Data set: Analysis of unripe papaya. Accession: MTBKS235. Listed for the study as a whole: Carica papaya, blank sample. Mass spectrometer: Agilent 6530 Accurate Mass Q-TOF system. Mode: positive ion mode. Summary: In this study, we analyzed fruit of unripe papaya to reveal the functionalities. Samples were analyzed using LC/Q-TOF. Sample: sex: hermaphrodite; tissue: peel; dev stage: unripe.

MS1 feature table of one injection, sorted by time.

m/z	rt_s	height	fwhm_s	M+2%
254.174	946	1.2e3	4	-
272.185	947	2.0e3	2	-
88.933	947	1.2e3	11	-
186.959	947	1.4e3	9	-
272.185	948	2.9e3	4	-
109.944	948	1.1e3	17	-
130.965	948	1.4e3	5	-
668.301	948	1.3e3	3	-
223.154	950	1.6e3	2	-
130.965	951	1.5e3	1	-
391.159	952	2.5e3	5	-
199.999	952	1.1e3	6	-
431.152	952	1.4e3	4	-
223.152	953	1.7e3	4	-
520.233	953	1.2e3	3	-
122.053	953	2.5e3	21	-
130.967	954	1.7e3	18	-
520.239	954	1.4e3	6	-
182.980	956	1.8e3	7	-
131.929	958	1.2e3	5	-
182.982	959	1.8e3	3	-
344.133	959	1.9e3	4	-
109.944	960	1.5e3	14	-
182.981	963	1.6e3	19	-
374.217	965	2.1e3	5	-
186.959	965	1.2e3	5	-
99.926	966	1.2e3	23	-
505.428	970	1.4e3	2	-
223.154	971	2.4e3	3	-
157.966	972	1.6e3	74	-
77.502	973	1.3e3	8	-
88.932	973	1.3e3	23	-
130.967	973	1.3e3	12	-
124.963	973	1.3e3	22	-
121.139	974	1.5e3	9	-
186.957	974	1.3e3	4	-
257.323	975	1.5e3	3	-
246.177	976	2.3e3	6	-
131.930	976	1.4e3	26	-
122.053	977	2.5e3	21	-
238.181	980	1.3e3	4	-
186.956	980	1.5e3	3	-
88.933	980	1.1e3	7	-
113.966	981	1.3e3	2	-
288.142	982	2.4e3	4	-
193.142	982	1.6e3	3	-
150.046	983	1.2e3	5	-
193.146	984	1.9e3	1	-
130.967	985	1.5e3	38	-
182.981	985	1.7e3	6	-
124.962	987	1.2e3	5	-
112.956	988	1.2e3	8	-
147.042	988	1.7e3	3	-
147.045	990	1.8e3	6	-
186.958	990	1.4e3	1	-
117.935	990	1.5e3	42	-
109.944	990	1.3e3	18	-
420.186	990	1.6e3	5	-
446.202	991	2.8e3	5	-
131.930	991	1.6e3	13	-
418.132	993	1.6e3	5	-
245.186	995	1.8e3	5	-
186.956	995	1.2e3	4	-
99.926	995	1.2e3	19	-
193.143	996	2.6e3	31	-
182.981	996	1.7e3	11	-
117.091	997	1.2e3	4	-
319.207	997	1.9e3	6	-
446.203	999	1.3e3	6	-
117.935	1002	1.2e3	15	-
182.983	1002	1.3e3	3	-
182.978	1002	1.4e3	2	-
99.926	1002	1.2e3	6	-
88.932	1003	1.3e3	66	-
117.091	1004	1.3e3	6	-
186.958	1004	1.3e3	7	-
147.043	1004	2.0e3	6	-
59.050	1005	1.7e3	33	-
182.981	1007	1.5e3	1	-
96.961	1008	1.8e3	23	-
109.944	1009	1.3e3	10	-
131.930	1011	1.5e3	7	-
182.978	1014	1.6e3	4	-
177.055	1017	1.2e3	3	-
186.957	1017	1.4e3	4	-
59.051	1018	1.2e3	23	-
506.260	1018	1.6e3	4	-
194.082	1020	1.5e3	6	-
245.185	1021	1.4e3	4	-
122.054	1022	3.0e3	21	-
99.926	1023	1.3e3	18	-
182.980	1023	1.6e3	18	-
382.169	1023	1.7e3	2	-
244.182	1024	1.3e3	1	-
109.944	1024	1.4e3	17	-
128.952	1025	2.1e3	51	-
175.976	1025	2.3e3	72	-
186.957	1025	1.2e3	4	-
112.957	1027	1.3e3	3	-
157.966	1027	1.2e3	4	-
130.967	1027	1.2e3	14	-
87.925	1029	1.5e3	47	-
77.502	1029	1.2e3	6	-
117.935	1031	1.2e3	10	-
158.001	1031	2.8e3	136	-
230.101	1031	1.4e3	2	-
150.045	1032	1.5e3	34	-
779.198	1032	2.9e3	5	-
795.174	1032	1.4e3	5	-
406.073	1032	1.7e3	3	-
847.113	1032	1.7e3	7	48
310.191	1032	1.2e3	1	-
811.137	1033	2.2e3	5	-
388.204	1033	2.1e3	5	-
665.078	1033	1.2e3	5	-
449.107	1033	1.2e3	4	-
760.224	1034	1.5e3	4	-
780.202	1034	1.4e3	5	-
157.966	1036	1.3e3	8	-
109.944	1037	1.4e3	13	-
150.045	1037	1.9e3	23	-
99.927	1037	1.4e3	10	-
238.177	1038	1.3e3	8	-
267.180	1038	1.2e3	3	-
182.981	1039	1.4e3	4	-
492.350	1040	1.6e3	8	-
117.935	1041	1.2e3	27	-
131.930	1041	1.3e3	15	-
109.945	1042	1.3e3	2	-
330.100	1042	1.2e3	3	-
182.979	1043	1.3e3	5	-
182.978	1047	1.3e3	2	-
142.962	1047	1.2e3	3	-
318.094	1048	1.5e3	5	-
59.050	1050	1.2e3	6	-
157.965	1051	1.4e3	16	-
492.349	1052	1.6e3	7	-
182.982	1053	1.6e3	6	-
121.139	1055	1.5e3	18	-
99.926	1055	1.3e3	19	-
88.932	1056	1.2e3	14	-
181.050	1056	1.2e3	2	-
473.336	1056	1.6e3	5	-
109.944	1056	1.2e3	21	-
248.190	1058	2.1e3	5	-
133.012	1058	1.2e3	4	-
294.189	1059	1.6e3	6	-
309.692	1059	1.3e3	4	-
355.260	1059	1.6e3	3	-
130.966	1059	1.3e3	10	-
493.363	1060	2.2e3	6	-
246.180	1060	1.3e3	5	-
355.256	1060	1.6e3	5	-
131.930	1060	1.2e3	10	-
280.192	1061	2.7e3	6	-
267.184	1061	3.0e3	5	-
478.361	1063	2.1e3	7	-
256.191	1064	2.7e3	10	-
244.685	1064	1.2e3	2	-
236.164	1064	2.8e3	5	-
124.112	1064	2.1e3	6	-
110.096	1064	1.4e3	6	-
108.081	1065	2.1e3	8	-
192.173	1065	1.4e3	7	-
408.299	1065	1.5e3	8	-
122.095	1065	1.8e3	7	-
229.175	1066	3.0e3	6	-
210.183	1066	1.6e3	3	-
380.279	1066	2.5e3	8	-
113.963	1066	1.7e3	85	-
175.978	1067	1.5e3	2	-
240.183	1067	1.7e3	2	-
280.192	1068	1.4e3	5	-
210.178	1068	1.2e3	3	-
240.188	1068	1.7e3	4	-
111.983	1070	1.6e3	14	-
109.944	1071	1.2e3	44	-
182.982	1072	1.9e3	7	-
408.301	1072	1.2e3	6	-
128.952	1072	2.1e3	23	-
175.976	1074	1.8e3	32	-
207.086	1075	1.2e3	4	-
374.144	1076	1.7e3	4	-
281.198	1078	1.2e3	4	-
253.168	1079	1.4e3	2	-
253.163	1079	1.7e3	3	-
475.524	1079	1.5e3	2	-
131.930	1079	1.3e3	24	-
182.979	1080	1.7e3	17	-
157.966	1080	1.2e3	23	-
244.181	1080	3.0e3	25	-
279.180	1082	1.7e3	3	-
88.932	1082	1.3e3	5	-
151.041	1082	1.3e3	5	-
611.159	1083	1.9e3	5	-
157.967	1086	1.2e3	5	-
121.138	1086	1.6e3	3	-
128.952	1087	1.7e3	54	-
244.181	1090	1.8e3	5	-
182.983	1090	1.4e3	1	-
77.502	1090	1.2e3	4	-
247.185	1091	1.7e3	3	-
232.117	1092	1.7e3	5	-
157.966	1094	1.4e3	15	-
244.177	1096	1.2e3	2	-
182.980	1096	1.5e3	7	-
247.187	1096	1.5e3	3	-
244.181	1097	1.5e3	7	-
99.926	1097	1.3e3	32	-
694.140	1098	1.2e3	11	-
402.176	1099	1.4e3	4	-
339.186	1099	1.2e3	4	-
172.132	1101	1.2e3	5	-
248.192	1101	1.4e3	3	-
247.188	1102	1.2e3	5	-
133.013	1102	1.3e3	13	-
151.043	1102	1.2e3	8	-
489.332	1106	1.7e3	5	-
252.159	1106	1.4e3	4	-
121.138	1107	1.8e3	7	-
87.925	1107	1.7e3	18	-
239.182	1107	1.6e3	6	-
246.177	1108	1.5e3	2	-
111.984	1108	1.3e3	20	-
396.188	1108	1.3e3	2	-
182.976	1109	1.2e3	4	-
244.181	1111	1.6e3	17	-
385.201	1111	1.2e3	4	-
237.172	1113	2.0e3	7	-
253.188	1113	1.9e3	3	-
253.185	1114	2.5e3	6	-
183.184	1116	2.4e3	5	-
479.375	1116	2.2e3	4	-
262.190	1117	1.6e3	6	-
182.980	1118	1.7e3	9	-
396.185	1120	1.1e3	3	-
245.173	1121	1.6e3	5	-
103.956	1121	1.2e3	22	-
262.192	1121	1.2e3	3	-
131.929	1121	1.4e3	16	-
99.926	1122	1.2e3	6	-
369.274	1123	2.6e3	4	-
111.984	1125	1.3e3	30	-
59.050	1125	1.3e3	8	-
400.141	1126	1.3e3	2	-
99.926	1126	1.2e3	3	-
237.173	1126	1.1e3	8	-
270.206	1127	2.4e3	6	-
207.086	1127	1.2e3	5	-
112.957	1129	1.2e3	4	-
121.139	1129	1.6e3	16	-
99.926	1129	1.3e3	9	-
148.047	1130	1.2e3	4	-
113.963	1131	1.6e3	47	-
140.955	1131	2.1e3	3	-
240.197	1132	2.0e3	2	-
119.049	1132	1.4e3	5	-
459.120	1132	1.2e3	1	-
254.192	1132	2.8e3	2	-
428.175	1132	1.2e3	6	-
458.121	1133	2.6e3	3	-
109.029	1133	1.6e3	5	-
785.200	1133	1.3e3	3	-
413.155	1134	2.1e3	5	-
421.072	1134	2.0e3	5	-
159.025	1134	1.5e3	2	-
182.980	1134	1.4e3	13	-
477.056	1134	1.5e3	5	-
127.039	1134	2.9e3	5	-
107.051	1134	2.0e3	4	-
249.059	1134	1.9e3	4	-
817.138	1134	1.7e3	3	-
254.694	1135	1.4e3	9	-
487.353	1135	1.2e3	5	-
145.049	1135	1.7e3	6	-
175.976	1135	1.6e3	9	-
253.188	1135	1.5e3	3	-
244.181	1136	3.0e3	6	-
238.681	1136	2.5e3	4	-
472.010	1136	1.4e3	6	-
140.953	1137	2.8e3	132	-
88.931	1138	1.2e3	8	-
113.964	1138	1.4e3	2	-
151.043	1139	1.2e3	3	-
109.101	1139	1.8e3	5	-
245.175	1140	1.2e3	2	-
124.962	1140	1.2e3	7	-
298.091	1141	1.4e3	4	-
295.211	1142	1.6e3	14	-
88.933	1143	1.2e3	2	-
163.132	1143	1.2e3	3	-
111.984	1144	1.3e3	13	-
182.982	1144	1.3e3	2	-
77.502	1144	1.3e3	9	-
175.976	1144	1.5e3	10	-
182.978	1145	1.4e3	2	-
133.013	1145	1.6e3	20	-
246.178	1146	1.6e3	4	-
151.043	1146	1.2e3	6	-
109.944	1146	1.3e3	11	-
128.952	1147	1.8e3	19	-
238.682	1147	1.7e3	9	-
254.193	1148	1.2e3	5	-
157.966	1150	1.2e3	5	-
151.042	1151	1.4e3	14	-
182.981	1151	1.5e3	5	-
207.086	1152	1.4e3	30	-
195.067	1153	1.4e3	4	-
182.979	1153	1.4e3	2	-
239.185	1153	1.2e3	9	-
238.682	1155	1.7e3	19	-
111.984	1156	1.4e3	23	-
70.958	1156	1.2e3	5	-
404.261	1156	1.4e3	5	-
177.054	1160	1.2e3	2	-
182.980	1160	1.4e3	7	-
109.944	1161	1.4e3	15	-
388.158	1162	1.7e3	2	-
133.013	1162	1.2e3	13	-
131.930	1164	1.5e3	7	-
182.977	1164	1.5e3	6	-
124.963	1167	1.2e3	6	-
126.965	1167	1.3e3	3	-
924.014	1171	2.9e3	20	-
151.043	1173	1.2e3	12	-
128.952	1174	1.5e3	17	-
207.085	1177	1.4e3	4	-
175.976	1177	1.2e3	6	-
128.951	1178	1.3e3	1	-
99.926	1179	1.2e3	10	-
131.930	1180	1.7e3	38	-
128.953	1180	1.4e3	1	-
182.981	1180	1.7e3	22	-
111.984	1181	1.2e3	4	-
158.001	1182	2.3e3	26	-
113.963	1184	1.6e3	22	-
122.053	1184	2.9e3	20	-
59.051	1185	1.5e3	12	-
121.139	1186	1.8e3	19	-
253.187	1186	1.3e3	3	-
175.976	1187	1.3e3	26	-
182.979	1187	1.4e3	5	-
694.139	1188	1.2e3	13	-
77.501	1188	1.2e3	25	-
149.047	1189	1.4e3	1	-
154.968	1189	1.2e3	3	-
59.050	1190	1.2e3	6	-
128.952	1192	1.6e3	14	-
182.981	1192	1.3e3	2	-
924.015	1196	2.9e3	21	-
182.978	1196	1.6e3	5	-
238.682	1197	1.2e3	1	-
99.926	1199	1.2e3	6	-
182.981	1201	1.5e3	4	-
99.927	1201	1.2e3	3	-
98.964	1202	1.2e3	4	-
355.150	1203	2.3e3	5	-
252.178	1204	2.4e3	4	-
113.963	1204	1.6e3	13	-
218.211	1205	2.7e3	6	-
503.347	1205	1.6e3	4	-
694.140	1210	1.2e3	14	-
88.932	1211	1.3e3	8	-
121.138	1212	1.7e3	2	-
124.963	1212	1.2e3	10	-
175.976	1213	1.1e3	8	-
199.998	1213	1.3e3	3	-
309.227	1214	2.1e3	9	-
101.066	1214	1.5e3	4	-
99.926	1214	1.2e3	5	-
107.072	1219	1.7e3	11	-
109.944	1219	1.3e3	48	-
103.956	1219	1.2e3	56	-
207.158	1220	2.6e3	7	-
175.977	1224	1.2e3	3	-
175.976	1224	1.3e3	21	-
128.952	1225	1.5e3	33	-
238.180	1226	2.8e3	32	-
99.926	1226	1.3e3	30	-
59.052	1226	1.2e3	6	-
182.980	1226	1.6e3	15	-
96.961	1227	1.4e3	34	-
88.932	1228	1.2e3	5	-
182.980	1230	1.6e3	19	-
107.070	1231	1.4e3	4	-
158.001	1232	2.2e3	54	-
184.114	1232	1.5e3	6	-
129.054	1232	2.6e3	4	-
101.063	1233	1.8e3	10	-
107.072	1233	1.4e3	11	-
121.139	1236	2.0e3	21	-
184.115	1239	1.3e3	4	-
103.956	1239	1.3e3	18	-
113.963	1241	1.5e3	27	-
109.944	1243	1.3e3	23	-
251.184	1244	1.5e3	3	-
182.982	1244	1.5e3	2	-
924.014	1245	2.7e3	21	-
175.976	1246	1.3e3	15	-
251.186	1246	1.2e3	2	-
